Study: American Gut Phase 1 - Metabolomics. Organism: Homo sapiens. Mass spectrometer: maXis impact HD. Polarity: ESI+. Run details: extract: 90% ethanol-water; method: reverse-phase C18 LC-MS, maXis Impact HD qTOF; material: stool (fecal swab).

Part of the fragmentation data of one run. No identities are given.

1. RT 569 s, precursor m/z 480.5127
Product m/z	98.985	116.998	120.092	124.943	229.167	256.262	311.137	435.348	436.385	480.517
I(rel)	79	8	7	13	8	13	19	8	8	100

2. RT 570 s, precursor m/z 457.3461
Product m/z	121.017	137.009	323.207	332.127	411.279	454.322	454.798	455.336	455.768	457.341
I(rel)	6	7	6	5	10	8	10	10	5	100

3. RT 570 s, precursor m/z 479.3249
Product m/z	98.985	116.998	199.236	267.174	268.178	435.359	436.337	436.366	440.973	479.327
I(rel)	89	6	2	16	5	9	2	4	4	100

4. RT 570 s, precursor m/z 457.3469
Product m/z	80.953	165.089	183.101	197.214	275.110	289.157	365.246	455.297	455.360	457.342
I(rel)	3	3	3	3	3	8	2	3	3	100

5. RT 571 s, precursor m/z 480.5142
Product m/z	98.985	124.937	256.267	267.172	268.176	269.287	311.134	435.372	436.361	480.517
I(rel)	39	11	4	4	4	4	5	9	5	100

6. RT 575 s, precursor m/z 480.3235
Product m/z	98.982	115.074	116.995	124.940	203.123	232.127	250.804	267.171	311.134	480.327
I(rel)	81	15	54	21	20	15	15	17	30	100

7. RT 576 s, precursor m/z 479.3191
Product m/z	83.088	98.985	124.939	169.079	267.172	311.131	413.006	436.361	436.397	479.321
I(rel)	4	49	7	3	12	7	3	6	3	100

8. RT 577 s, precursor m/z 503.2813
Product m/z	90.994	123.082	264.270	311.280	457.288	459.000	485.321	500.369	501.132	503.285
I(rel)	6	6	6	6	6	5	6	6	5	100

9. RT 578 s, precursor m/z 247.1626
Product m/z	109.975	124.088	125.090	148.090	189.119	206.140	229.049
I(rel)	7	100	12	10	10	10	5

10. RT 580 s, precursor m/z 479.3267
Product m/z	98.984	116.997	177.119	267.171	311.135	419.238	435.366	436.360	477.336	479.323
I(rel)	38	4	4	10	5	3	6	5	5	100

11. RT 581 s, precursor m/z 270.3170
Product m/z	97.064	132.983	165.117	207.196	227.250	228.112	270.318
I(rel)	7	5	7	4	6	6	100

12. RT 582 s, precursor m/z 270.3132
Product m/z	85.097	124.073	158.050	188.061	241.215	270.316
I(rel)	4	8	8	8	6	100

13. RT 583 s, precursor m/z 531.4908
Product m/z	133.088	161.136	243.123	309.155	340.309	471.337	488.064	529.323	529.360	531.487
I(rel)	7	6	5	5	5	5	7	9	9	100

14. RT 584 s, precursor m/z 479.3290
Product m/z	98.985	100.994	124.939	245.231	267.146	267.173	311.133	435.358	436.342	479.325
I(rel)	27	6	5	3	3	9	4	4	3	100

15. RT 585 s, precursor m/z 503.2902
Product m/z	241.105	253.093	265.140	341.190	399.247	400.228	457.274	500.995	501.361	503.286
I(rel)	6	7	7	5	7	6	15	8	14	100

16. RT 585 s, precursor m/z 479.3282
Product m/z	98.985	116.999	124.938	169.196	267.173	311.138	319.110	324.109	436.363	479.326
I(rel)	21	5	4	3	5	15	3	3	5	100

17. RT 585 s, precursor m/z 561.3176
Product m/z	124.087	158.965	163.147	236.165	282.286	515.314	558.397	559.308	559.382	559.514
I(rel)	13	5	4	5	8	7	6	5	100	20

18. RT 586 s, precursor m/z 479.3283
Product m/z	98.985	116.990	124.938	267.123	267.173	311.140	435.361	435.671	436.360	479.325
I(rel)	24	2	6	3	3	9	6	2	2	100

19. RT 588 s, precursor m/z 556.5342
Product m/z	87.048	124.080	355.195	494.488	538.526	539.525	554.293	554.426	554.866	556.538
I(rel)	43	33	32	33	76	34	50	67	35	100

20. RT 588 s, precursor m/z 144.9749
Product m/z	121.967	131.961
I(rel)	100	16

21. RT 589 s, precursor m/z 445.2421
Product m/z	87.027	198.104	295.197	347.950	387.242	399.239	420.675	427.350	443.300	445.238
I(rel)	5	4	6	5	5	18	5	7	24	100

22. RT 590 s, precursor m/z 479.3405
Product m/z	98.985	124.940	185.140	267.174	311.133	312.139	435.357	436.359	437.366	459.280
I(rel)	100	42	18	40	52	16	43	17	17	16

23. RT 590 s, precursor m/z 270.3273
Product m/z	85.103	95.087	161.118	212.130	223.205
I(rel)	85	100	64	69	51

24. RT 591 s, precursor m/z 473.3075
Product m/z	98.984	101.070	116.999	121.066	129.067	140.079	435.370	471.291	471.333	473.307
I(rel)	11	4	4	5	5	4	7	8	100	25

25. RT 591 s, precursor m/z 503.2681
Product m/z	79.052	122.035	213.158	245.188	357.183	400.236	457.282	501.298	501.345	501.382
I(rel)	24	24	29	27	28	43	32	30	91	100

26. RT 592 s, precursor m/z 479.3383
Product m/z	98.984	116.991	124.940	145.100	227.204	231.104	267.171	311.137	377.733	477.279
I(rel)	100	12	11	13	10	12	23	39	12	13

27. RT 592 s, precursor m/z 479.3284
Product m/z	98.985	124.940	181.127	267.181	290.169	311.139	396.272	423.210	435.369	479.325
I(rel)	36	15	4	3	4	9	3	6	5	100

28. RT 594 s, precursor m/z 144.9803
Product m/z	121.938	121.966	123.966	131.962	132.961	144.983
I(rel)	3	100	3	16	4	21

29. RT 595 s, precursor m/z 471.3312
Product m/z	143.104	404.201	409.208	425.304	450.980	457.328	468.286	469.240	469.309	471.332
I(rel)	5	6	5	5	6	6	5	5	5	100

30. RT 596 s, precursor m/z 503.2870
Product m/z	98.984	162.046	448.717	457.280	458.269	500.999	501.329	501.375	501.431	503.285
I(rel)	9	7	6	11	5	4	13	14	5	100
